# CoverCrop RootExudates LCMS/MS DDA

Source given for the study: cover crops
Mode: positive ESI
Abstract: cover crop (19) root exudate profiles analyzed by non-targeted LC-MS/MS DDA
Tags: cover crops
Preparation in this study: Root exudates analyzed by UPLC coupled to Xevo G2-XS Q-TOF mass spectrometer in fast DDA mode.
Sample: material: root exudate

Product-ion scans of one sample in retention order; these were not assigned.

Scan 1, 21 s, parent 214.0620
112.039 100
111.055 31
136.050 16
108.054 8
84.042 7
84.957 6
84.047 6
84.066 5
56.053 5
94.039 4
83.067 4
83.060 4
124.057 4
67.940 3

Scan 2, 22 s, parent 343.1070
172.072 100
155.044 15
112.040 13
174.875 10
218.870 9
129.022 7
127.047 7
193.929 6
262.846 6
154.932 6
193.938 4
242.079 4
109.041 4
220.082 4

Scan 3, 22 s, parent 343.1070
172.073 100
155.046 15
154.933 12
262.852 11
218.860 11
112.039 10
111.061 8
142.065 7
326.116 6
155.057 5
193.929 5
173.071 5
165.045 5
193.064 5

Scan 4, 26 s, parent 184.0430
125.000 100
98.984 99
86.097 40
98.992 19
86.102 12
71.073 12
166.068 10
80.975 8
104.107 5
154.187 4
101.919 4
104.115 3
71.079 3
166.062 3

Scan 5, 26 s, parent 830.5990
341.819 100
240.867 86
442.769 55
527.746 43
426.795 35
139.916 28
628.700 12
325.848 9
543.719 8
325.836 7
343.814 5
713.699 4
442.793 3
242.874 3

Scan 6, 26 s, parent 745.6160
240.867 100
341.819 93
442.766 22
139.915 16
442.784 10
139.928 3
444.767 3
242.869 3

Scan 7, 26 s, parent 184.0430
125.002 100
98.985 78
86.094 19
71.075 14
80.975 5
104.111 5
96.064 4
81.033 3
69.042 3
105.106 3
70.064 2
87.100 2
101.013 2
130.106 2

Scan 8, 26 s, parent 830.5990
341.820 100
240.867 85
426.795 35
442.764 24
527.754 22
442.781 20
139.914 17
325.848 12
543.717 9
242.864 7
628.707 5
628.687 5
426.820 4
343.818 4

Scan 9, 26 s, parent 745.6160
240.866 100
341.817 95
442.772 32
139.912 8
139.920 7
442.793 5
242.862 4
543.719 4

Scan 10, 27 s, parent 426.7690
139.915 100
223.012 15
309.034 8
178.070 8
176.936 7
127.038 7
136.057 7
209.072 6
239.078 6
172.071 6
229.062 6
181.063 6
222.989 5
307.178 5

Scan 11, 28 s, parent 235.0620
132.066 100
102.058 65
102.052 23
56.052 22
114.059 20
102.064 20
160.062 12
118.085 10
104.107 10
86.058 9
189.095 8
204.102 8
189.020 7
132.038 6

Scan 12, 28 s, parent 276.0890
84.046 100
130.050 85
168.066 11
195.074 6
102.057 5
126.057 4
147.076 4
167.082 4
131.049 3
85.031 3
101.073 3
241.085 3
122.065 2
144.065 2
